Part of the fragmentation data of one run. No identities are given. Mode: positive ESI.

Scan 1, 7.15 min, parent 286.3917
103.953 Th / 50
113.141 Th / 51
127.148 Th / 100
158.101 Th / 53
193.034 Th / 48
197.225 Th / 52
198.190 Th / 53
207.169 Th / 49
239.237 Th / 39
243.100 Th / 42
268.297 Th / 41
271.035 Th / 44
284.294 Th / 47
284.332 Th / 80

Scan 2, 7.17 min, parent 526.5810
133.087 Th / 10
141.165 Th / 10
177.119 Th / 29
184.057 Th / 10
186.204 Th / 12
223.145 Th / 9
227.151 Th / 9
267.990 Th / 9
283.186 Th / 9
315.290 Th / 16
321.154 Th / 10
327.203 Th / 24
328.203 Th / 11
387.316 Th / 10
392.273 Th / 10
509.403 Th / 100
510.410 Th / 17
511.416 Th / 16

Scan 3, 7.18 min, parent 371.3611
180.059 Th / 9
195.132 Th / 8
214.047 Th / 7
233.988 Th / 7
237.161 Th / 11
249.218 Th / 7
281.257 Th / 8
282.289 Th / 10
283.189 Th / 7
288.919 Th / 9
294.224 Th / 8
369.240 Th / 7
369.296 Th / 100
369.382 Th / 5

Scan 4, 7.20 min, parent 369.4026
187.057 Th / 35
194.940 Th / 43
217.026 Th / 33
248.063 Th / 47
275.052 Th / 32
285.192 Th / 40
287.124 Th / 32
301.203 Th / 45
341.241 Th / 44
367.284 Th / 100

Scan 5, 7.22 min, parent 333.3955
51.905 Th / 11
102.913 Th / 9
113.136 Th / 8
133.086 Th / 18
141.160 Th / 9
151.096 Th / 100
151.979 Th / 8
152.098 Th / 19
153.104 Th / 16
158.964 Th / 9
169.093 Th / 8
179.950 Th / 9
183.207 Th / 8
195.040 Th / 9
218.041 Th / 8
258.832 Th / 9
331.138 Th / 8
331.219 Th / 12

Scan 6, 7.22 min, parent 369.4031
95.083 Th / 14
113.066 Th / 21
135.118 Th / 12
175.072 Th / 16
285.050 Th / 15
287.268 Th / 16
293.207 Th / 12
300.157 Th / 15
318.172 Th / 13
324.324 Th / 13
346.146 Th / 12
346.227 Th / 14
366.268 Th / 17
367.163 Th / 14
367.278 Th / 100

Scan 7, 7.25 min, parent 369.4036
147.004 Th / 24
216.917 Th / 17
240.975 Th / 18
248.900 Th / 21
253.172 Th / 18
289.894 Th / 19
293.905 Th / 15
309.203 Th / 16
311.252 Th / 12
312.276 Th / 24
313.254 Th / 17
349.335 Th / 19
354.379 Th / 19
367.205 Th / 15
367.280 Th / 100

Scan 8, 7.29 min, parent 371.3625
112.990 Th / 5
126.078 Th / 6
307.868 Th / 6
328.212 Th / 8
329.186 Th / 5
369.188 Th / 5
369.296 Th / 100

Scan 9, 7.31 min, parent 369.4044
109.101 Th / 62
135.002 Th / 84
149.127 Th / 59
279.221 Th / 59
285.947 Th / 80
287.194 Th / 64
299.939 Th / 59
305.162 Th / 61
305.256 Th / 61
307.254 Th / 64
311.254 Th / 44
367.209 Th / 57
367.281 Th / 100

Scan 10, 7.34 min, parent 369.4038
120.092 Th / 100
151.114 Th / 88
185.888 Th / 74
197.096 Th / 65
245.235 Th / 72
298.886 Th / 65
298.979 Th / 91
302.862 Th / 82
309.207 Th / 95
317.292 Th / 72
324.320 Th / 81
324.359 Th / 63
328.188 Th / 51
347.064 Th / 70
363.197 Th / 91
367.239 Th / 81
367.346 Th / 93

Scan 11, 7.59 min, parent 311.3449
107.962 Th / 47
143.992 Th / 40
146.100 Th / 40
161.093 Th / 40
173.042 Th / 42
196.178 Th / 34
205.034 Th / 40
219.176 Th / 46
254.211 Th / 38
254.944 Th / 36
265.215 Th / 43
271.095 Th / 36
275.219 Th / 48
291.886 Th / 51
295.202 Th / 38
309.132 Th / 39
309.168 Th / 53
309.207 Th / 100

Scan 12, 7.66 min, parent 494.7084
109.102 Th / 81
226.952 Th / 98
242.280 Th / 82
277.988 Th / 58
283.174 Th / 79
288.925 Th / 69
322.883 Th / 68
337.167 Th / 71
351.894 Th / 68
367.062 Th / 71
369.919 Th / 60
378.367 Th / 100
423.209 Th / 69
424.897 Th / 61
456.324 Th / 65
463.272 Th / 71
467.102 Th / 68
491.313 Th / 60

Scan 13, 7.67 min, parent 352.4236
96.084 Th / 48
109.100 Th / 65
149.139 Th / 49
151.094 Th / 68
162.901 Th / 55
222.935 Th / 47
273.176 Th / 100
273.956 Th / 51
277.153 Th / 53
305.828 Th / 53
305.887 Th / 52
308.880 Th / 55
317.273 Th / 55
331.303 Th / 61
333.295 Th / 60
335.299 Th / 69
336.200 Th / 61
350.183 Th / 60

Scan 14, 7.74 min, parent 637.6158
225.082 Th / 40
226.951 Th / 100
279.194 Th / 58
312.070 Th / 45
362.924 Th / 58
430.911 Th / 46
493.349 Th / 50
499.331 Th / 48
506.349 Th / 52
515.371 Th / 51
517.346 Th / 65
518.342 Th / 46
533.377 Th / 60
534.377 Th / 60
591.381 Th / 44
603.439 Th / 60
617.400 Th / 43
635.413 Th / 72

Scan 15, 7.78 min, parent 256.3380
102.090 Th / 61
102.922 Th / 78
102.948 Th / 69
127.112 Th / 80
133.105 Th / 81
171.144 Th / 75
185.887 Th / 63
196.135 Th / 66
206.077 Th / 100
207.041 Th / 81
213.922 Th / 76
217.098 Th / 64
240.264 Th / 86
254.248 Th / 63

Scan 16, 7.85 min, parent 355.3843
102.042 Th / 51
127.097 Th / 41
135.003 Th / 49
145.111 Th / 53
147.078 Th / 52
160.135 Th / 46
200.095 Th / 52
220.930 Th / 85
227.099 Th / 59
258.943 Th / 50
285.002 Th / 40
295.283 Th / 40
315.187 Th / 55
324.197 Th / 100
336.258 Th / 55
338.346 Th / 45
353.134 Th / 48
353.266 Th / 71

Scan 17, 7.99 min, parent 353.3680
97.048 Th / 59
109.098 Th / 100
116.945 Th / 48
123.116 Th / 62
147.999 Th / 50
220.932 Th / 55
268.260 Th / 61
278.972 Th / 63
307.296 Th / 52
311.239 Th / 54
313.289 Th / 45
318.186 Th / 57
318.665 Th / 56
323.217 Th / 59
333.230 Th / 54
336.303 Th / 70
351.245 Th / 61

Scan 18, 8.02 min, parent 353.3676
107.963 Th / 56
130.962 Th / 44
143.005 Th / 60
163.146 Th / 57
220.924 Th / 86
226.944 Th / 64
240.269 Th / 60
262.826 Th / 60
288.925 Th / 51
294.216 Th / 62
311.229 Th / 50
314.710 Th / 60
330.888 Th / 57
331.303 Th / 45
335.180 Th / 44
350.703 Th / 58
351.157 Th / 44
351.255 Th / 100

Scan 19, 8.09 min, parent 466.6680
107.090 Th / 97
107.973 Th / 49
160.022 Th / 54
170.088 Th / 42
177.092 Th / 49
195.143 Th / 53
242.287 Th / 60
243.282 Th / 45
262.916 Th / 84
265.971 Th / 45
301.931 Th / 43
339.254 Th / 56
349.199 Th / 44
363.258 Th / 45
395.233 Th / 45
407.213 Th / 48
463.784 Th / 100
464.298 Th / 72

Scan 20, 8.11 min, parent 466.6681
127.827 Th / 75
133.083 Th / 53
160.093 Th / 59
195.880 Th / 61
211.035 Th / 52
262.917 Th / 55
270.311 Th / 51
278.129 Th / 68
290.919 Th / 59
327.215 Th / 48
330.907 Th / 53
331.972 Th / 61
353.871 Th / 56
367.110 Th / 52
422.961 Th / 51
452.365 Th / 49
463.782 Th / 60
464.307 Th / 100

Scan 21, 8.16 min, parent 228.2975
100.964 Th / 37
117.937 Th / 30
143.958 Th / 25
145.928 Th / 100
145.954 Th / 25
154.157 Th / 29
158.098 Th / 28
162.080 Th / 29
163.148 Th / 34
163.945 Th / 38
165.943 Th / 25
177.911 Th / 33
185.127 Th / 25
186.957 Th / 89
204.975 Th / 34
210.221 Th / 81
226.219 Th / 27

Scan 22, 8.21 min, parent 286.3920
121.973 Th / 88
195.085 Th / 76
217.103 Th / 90
220.931 Th / 78
221.117 Th / 75
243.230 Th / 76
250.146 Th / 88
268.293 Th / 92
268.893 Th / 80
284.296 Th / 65
284.333 Th / 100

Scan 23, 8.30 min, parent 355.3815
111.961 Th / 75
135.116 Th / 48
153.169 Th / 63
158.964 Th / 59
220.936 Th / 100
221.218 Th / 60
230.251 Th / 55
230.892 Th / 55
279.156 Th / 49
283.177 Th / 53
287.199 Th / 60
288.923 Th / 55
309.104 Th / 49
314.140 Th / 72
314.306 Th / 61
331.310 Th / 100
338.340 Th / 56
353.138 Th / 60

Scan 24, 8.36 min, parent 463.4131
58.058 Th / 79
145.100 Th / 59
185.112 Th / 49
311.214 Th / 100
315.175 Th / 49
318.256 Th / 49
325.883 Th / 56
330.912 Th / 57
334.680 Th / 59
387.149 Th / 48
390.118 Th / 59
393.215 Th / 65
406.321 Th / 60
447.409 Th / 55

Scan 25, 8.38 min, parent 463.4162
156.945 Th / 67
199.091 Th / 63
223.063 Th / 67
242.278 Th / 60
303.827 Th / 72
330.930 Th / 95
330.956 Th / 100
350.183 Th / 72
356.159 Th / 67
392.310 Th / 82
397.831 Th / 68
400.315 Th / 67
419.240 Th / 60
425.295 Th / 75
432.001 Th / 85
434.893 Th / 62
458.823 Th / 62
461.251 Th / 70

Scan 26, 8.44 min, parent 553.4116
159.975 Th / 15
167.107 Th / 13
226.957 Th / 16
283.167 Th / 15
285.115 Th / 18
288.928 Th / 13
299.910 Th / 14
335.124 Th / 14
419.169 Th / 14
458.128 Th / 12
478.845 Th / 14
491.220 Th / 13
492.546 Th / 17
521.146 Th / 15
550.631 Th / 13
551.280 Th / 15
551.354 Th / 100
551.630 Th / 13

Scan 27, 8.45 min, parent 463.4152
194.122 Th / 74
240.884 Th / 92
242.288 Th / 100
330.897 Th / 70
339.278 Th / 76
340.143 Th / 80
394.298 Th / 84
419.280 Th / 90
419.353 Th / 98
423.225 Th / 96
433.396 Th / 84
461.284 Th / 90

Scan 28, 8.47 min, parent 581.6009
140.064 Th / 37
179.036 Th / 43
226.960 Th / 72
266.183 Th / 40
286.047 Th / 35
293.202 Th / 34
297.256 Th / 42
310.242 Th / 42
311.222 Th / 44
321.965 Th / 38
324.329 Th / 40
447.899 Th / 44
491.330 Th / 35
500.400 Th / 47
527.447 Th / 40
564.429 Th / 55
564.472 Th / 43
579.360 Th / 100

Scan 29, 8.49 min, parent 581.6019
114.091 Th / 73
158.970 Th / 71
161.097 Th / 74
177.114 Th / 82
217.148 Th / 97
219.175 Th / 82
242.929 Th / 68
243.945 Th / 71
277.222 Th / 73
374.887 Th / 81
447.909 Th / 81
448.861 Th / 76
499.391 Th / 100
500.405 Th / 69
567.301 Th / 79
577.775 Th / 68
578.359 Th / 71
579.493 Th / 77

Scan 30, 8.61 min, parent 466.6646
133.087 Th / 30
179.106 Th / 37
180.975 Th / 30
195.014 Th / 36
228.074 Th / 46
242.283 Th / 31
258.792 Th / 38
317.894 Th / 28
341.279 Th / 30
373.257 Th / 30
401.933 Th / 39
411.237 Th / 30
422.236 Th / 38
423.241 Th / 100
424.247 Th / 38
437.187 Th / 37
463.267 Th / 31
463.768 Th / 31

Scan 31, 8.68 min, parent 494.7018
132.104 Th / 49
196.142 Th / 41
219.124 Th / 43
226.948 Th / 100
288.921 Th / 91
331.280 Th / 51
336.286 Th / 52
336.779 Th / 78
337.276 Th / 48
339.280 Th / 52
365.162 Th / 56
395.231 Th / 43
408.255 Th / 46
419.255 Th / 42
425.877 Th / 56
463.779 Th / 62
474.458 Th / 47
475.854 Th / 58

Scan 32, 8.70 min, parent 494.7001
126.141 Th / 46
196.878 Th / 50
226.948 Th / 93
227.953 Th / 43
242.286 Th / 43
288.917 Th / 100
314.313 Th / 43
317.092 Th / 66
382.819 Th / 41
417.197 Th / 60
437.232 Th / 43
463.276 Th / 56
467.352 Th / 45
472.814 Th / 46
489.881 Th / 49
492.227 Th / 55
492.284 Th / 50
492.549 Th / 48

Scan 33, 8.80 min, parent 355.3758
183.030 Th / 46
187.052 Th / 37
220.932 Th / 54
233.186 Th / 50
245.981 Th / 50
274.938 Th / 41
282.097 Th / 40
284.260 Th / 42
288.915 Th / 24
297.270 Th / 42
302.300 Th / 36
308.098 Th / 38
313.278 Th / 45
319.044 Th / 40
325.129 Th / 43
331.302 Th / 24
353.193 Th / 51
353.276 Th / 100

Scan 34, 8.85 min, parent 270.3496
158.957 Th / 85
160.139 Th / 79
174.003 Th / 94
180.915 Th / 90
190.167 Th / 100
220.201 Th / 87
227.779 Th / 94
228.140 Th / 83

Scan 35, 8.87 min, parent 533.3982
173.078 Th / 16
214.138 Th / 19
216.093 Th / 19
219.101 Th / 18
220.935 Th / 26
337.302 Th / 16
377.432 Th / 19
379.817 Th / 16
455.243 Th / 21
458.220 Th / 15
462.369 Th / 16
468.300 Th / 16
515.243 Th / 100
516.245 Th / 48
517.256 Th / 29
517.296 Th / 18
530.421 Th / 16
531.369 Th / 29

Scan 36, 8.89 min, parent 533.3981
119.084 Th / 37
220.941 Th / 29
235.902 Th / 23
283.988 Th / 23
368.376 Th / 23
449.251 Th / 24
471.179 Th / 29
477.260 Th / 27
487.247 Th / 32
490.236 Th / 32
500.221 Th / 39
501.216 Th / 37
505.254 Th / 26
515.244 Th / 100
516.242 Th / 72
517.261 Th / 38
518.223 Th / 23
531.390 Th / 34

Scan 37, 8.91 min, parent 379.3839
146.125 Th / 43
151.073 Th / 34
158.967 Th / 39
171.151 Th / 31
199.085 Th / 31
231.089 Th / 33
238.104 Th / 41
269.182 Th / 44
273.265 Th / 31
287.176 Th / 38
295.245 Th / 31
310.211 Th / 32
313.210 Th / 66
337.305 Th / 100
337.380 Th / 32
338.307 Th / 83
358.254 Th / 31
377.232 Th / 38

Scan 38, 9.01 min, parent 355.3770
121.106 Th / 16
140.144 Th / 10
153.092 Th / 11
168.992 Th / 10
187.058 Th / 10
217.095 Th / 12
250.188 Th / 11
279.157 Th / 11
288.921 Th / 17
290.910 Th / 10
295.148 Th / 11
314.291 Th / 12
314.904 Th / 11
317.171 Th / 10
318.679 Th / 15
332.300 Th / 12
347.409 Th / 12
353.301 Th / 100

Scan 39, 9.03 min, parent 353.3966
129.074 Th / 100
151.024 Th / 57
162.050 Th / 51
166.097 Th / 54
172.142 Th / 54
187.060 Th / 61
219.016 Th / 48
277.196 Th / 54
288.911 Th / 51
290.805 Th / 70
312.043 Th / 56
313.302 Th / 44
314.307 Th / 51
331.306 Th / 53
351.190 Th / 37
351.309 Th / 54

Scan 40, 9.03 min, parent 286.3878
144.097 Th / 11
205.192 Th / 8
220.933 Th / 9
233.749 Th / 11
254.194 Th / 9
270.185 Th / 9
270.250 Th / 10
284.293 Th / 100

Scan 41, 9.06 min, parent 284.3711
110.878 Th / 64
135.122 Th / 72
141.975 Th / 64
143.013 Th / 53
180.180 Th / 64
186.193 Th / 78
192.876 Th / 64
197.980 Th / 64
198.148 Th / 50
198.978 Th / 51
209.113 Th / 57
224.193 Th / 69
226.211 Th / 68
241.208 Th / 81
243.883 Th / 53
268.302 Th / 68
282.200 Th / 57
282.277 Th / 100

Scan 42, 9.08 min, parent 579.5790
166.126 Th / 34
193.158 Th / 55
195.127 Th / 36
251.160 Th / 38
267.121 Th / 60
279.195 Th / 100
280.212 Th / 32
297.219 Th / 32
336.262 Th / 32
365.229 Th / 60
379.239 Th / 46
394.252 Th / 35
407.269 Th / 54
436.323 Th / 64
465.317 Th / 66
466.340 Th / 42
561.414 Th / 90
577.414 Th / 81

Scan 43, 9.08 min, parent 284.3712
115.957 Th / 43
116.105 Th / 100
124.990 Th / 51
135.118 Th / 52
167.040 Th / 53
266.112 Th / 43
268.304 Th / 44
282.230 Th / 51

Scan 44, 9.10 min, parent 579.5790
109.019 Th / 28
166.061 Th / 32
193.159 Th / 27
223.130 Th / 28
237.229 Th / 29
279.190 Th / 89
293.207 Th / 32
335.219 Th / 32
365.226 Th / 73
393.260 Th / 30
400.869 Th / 28
419.334 Th / 36
440.797 Th / 36
477.372 Th / 30
478.323 Th / 46
491.332 Th / 29
561.404 Th / 100
577.402 Th / 38

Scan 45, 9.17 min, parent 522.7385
133.982 Th / 66
216.923 Th / 60
226.951 Th / 49
245.064 Th / 60
251.125 Th / 80
251.194 Th / 60
252.888 Th / 52
265.213 Th / 46
265.252 Th / 53
270.315 Th / 100
320.871 Th / 59
327.273 Th / 51
413.377 Th / 49
456.975 Th / 44
477.849 Th / 47
505.460 Th / 61
520.575 Th / 45
521.176 Th / 46

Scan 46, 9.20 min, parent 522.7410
158.961 Th / 53
170.025 Th / 60
208.025 Th / 68
216.920 Th / 49
220.938 Th / 54
251.128 Th / 100
269.212 Th / 56
270.323 Th / 50
320.842 Th / 48
378.357 Th / 51
388.852 Th / 59
430.921 Th / 59
437.239 Th / 60
474.895 Th / 51
484.219 Th / 48
486.296 Th / 65
520.579 Th / 90
521.222 Th / 51

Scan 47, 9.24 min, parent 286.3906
132.108 Th / 14
146.119 Th / 11
220.930 Th / 10
225.184 Th / 14
239.146 Th / 14
244.178 Th / 13
268.288 Th / 13
284.295 Th / 100
284.338 Th / 16

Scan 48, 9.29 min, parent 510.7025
237.994 Th / 32
254.281 Th / 38
255.287 Th / 38
258.280 Th / 48
268.295 Th / 31
286.313 Th / 31
326.901 Th / 44
425.136 Th / 29
453.792 Th / 31
471.220 Th / 36
486.914 Th / 38
492.543 Th / 80
507.329 Th / 45
508.296 Th / 37
508.337 Th / 28
508.412 Th / 37
508.581 Th / 100
508.652 Th / 33

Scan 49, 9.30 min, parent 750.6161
200.957 Th / 8
226.955 Th / 9
230.968 Th / 6
243.939 Th / 7
294.939 Th / 9
305.304 Th / 6
370.870 Th / 7
655.305 Th / 6
693.352 Th / 14
693.390 Th / 11
706.969 Th / 8
709.380 Th / 100
710.387 Th / 22
711.377 Th / 52
712.385 Th / 45
713.371 Th / 9
728.568 Th / 7
748.476 Th / 6

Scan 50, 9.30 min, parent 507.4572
119.084 Th / 63
129.992 Th / 67
230.249 Th / 56
235.210 Th / 48
254.282 Th / 51
256.254 Th / 47
258.274 Th / 100
282.325 Th / 86
304.977 Th / 65
394.873 Th / 51
404.791 Th / 47
429.216 Th / 45
437.239 Th / 73
449.791 Th / 52
464.532 Th / 44
493.544 Th / 83
505.270 Th / 51
505.453 Th / 62

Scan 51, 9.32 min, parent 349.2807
148.986 Th / 63
151.097 Th / 100
207.214 Th / 71
218.173 Th / 66
347.170 Th / 56
347.236 Th / 61

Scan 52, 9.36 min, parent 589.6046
226.957 Th / 38
252.869 Th / 39
265.973 Th / 38
273.057 Th / 42
279.167 Th / 38
291.178 Th / 38
294.198 Th / 42
304.251 Th / 48
317.252 Th / 41
393.313 Th / 38
456.840 Th / 58
491.977 Th / 35
525.292 Th / 61
558.332 Th / 45
566.897 Th / 38
571.447 Th / 67
586.386 Th / 39
587.457 Th / 100

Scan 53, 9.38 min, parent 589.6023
135.079 Th / 32
252.871 Th / 26
253.072 Th / 27
304.921 Th / 27
311.249 Th / 38
339.015 Th / 26
373.334 Th / 26
433.294 Th / 28
455.022 Th / 26
456.827 Th / 25
511.303 Th / 30
525.288 Th / 35
526.285 Th / 26
570.447 Th / 27
585.177 Th / 27
587.302 Th / 29
587.447 Th / 100
587.528 Th / 29

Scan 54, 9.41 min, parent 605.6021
200.948 Th / 25
251.163 Th / 26
252.202 Th / 25
265.965 Th / 24
289.176 Th / 41
319.172 Th / 22
335.008 Th / 28
335.190 Th / 23
365.226 Th / 42
379.262 Th / 30
401.945 Th / 32
536.697 Th / 27
559.394 Th / 100
560.401 Th / 54
561.398 Th / 27
569.301 Th / 25
587.425 Th / 36
603.492 Th / 29

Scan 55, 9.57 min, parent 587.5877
130.027 Th / 98
158.957 Th / 93
197.980 Th / 86
220.913 Th / 77
226.949 Th / 73
271.146 Th / 86
297.201 Th / 80
331.147 Th / 70
380.925 Th / 93
409.322 Th / 98
534.490 Th / 91
555.377 Th / 70
568.541 Th / 71
584.379 Th / 100
584.449 Th / 80
585.293 Th / 73
585.455 Th / 89
587.594 Th / 73

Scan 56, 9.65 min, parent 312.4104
108.078 Th / 100
119.084 Th / 79
161.098 Th / 77
184.899 Th / 81
185.831 Th / 98
219.106 Th / 100
270.088 Th / 85
272.297 Th / 83
279.245 Th / 77
310.132 Th / 79

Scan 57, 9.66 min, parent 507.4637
186.882 Th / 40
200.042 Th / 45
211.206 Th / 40
226.952 Th / 86
241.272 Th / 39
243.114 Th / 44
254.284 Th / 50
266.273 Th / 44
282.318 Th / 75
283.311 Th / 55
288.917 Th / 41
322.353 Th / 44
417.241 Th / 60
437.218 Th / 100
438.238 Th / 41
490.496 Th / 40
492.542 Th / 80
504.431 Th / 55

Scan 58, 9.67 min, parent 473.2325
116.050 Th / 26
134.997 Th / 13
165.088 Th / 14
172.118 Th / 41
195.938 Th / 14
268.033 Th / 14
269.001 Th / 14
286.032 Th / 13
373.213 Th / 13
385.146 Th / 13
398.168 Th / 16
441.277 Th / 18
451.322 Th / 16
453.739 Th / 15
469.065 Th / 14
470.303 Th / 14
471.106 Th / 100
473.228 Th / 16

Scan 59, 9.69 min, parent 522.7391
190.924 Th / 45
227.205 Th / 43
229.087 Th / 40
243.090 Th / 43
252.878 Th / 41
270.275 Th / 44
270.318 Th / 86
320.864 Th / 62
321.857 Th / 46
338.274 Th / 50
341.013 Th / 43
344.247 Th / 41
460.264 Th / 59
464.520 Th / 56
465.527 Th / 55
488.877 Th / 43
489.410 Th / 42
520.580 Th / 100

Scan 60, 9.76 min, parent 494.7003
122.073 Th / 38
158.964 Th / 51
206.056 Th / 33
226.954 Th / 91
227.208 Th / 36
227.236 Th / 33
270.314 Th / 56
272.313 Th / 32
273.125 Th / 37
306.886 Th / 35
323.178 Th / 34
356.909 Th / 54
362.926 Th / 54
377.167 Th / 30
379.133 Th / 35
440.499 Th / 38
492.292 Th / 36
492.549 Th / 100

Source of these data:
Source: Cyanobacteria
MS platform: maXis
Preparation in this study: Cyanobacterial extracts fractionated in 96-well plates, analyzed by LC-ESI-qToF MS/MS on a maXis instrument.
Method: LC-ESI-qToF MS/MS, maXis
Dataset: Cyanobacteria
MassIVE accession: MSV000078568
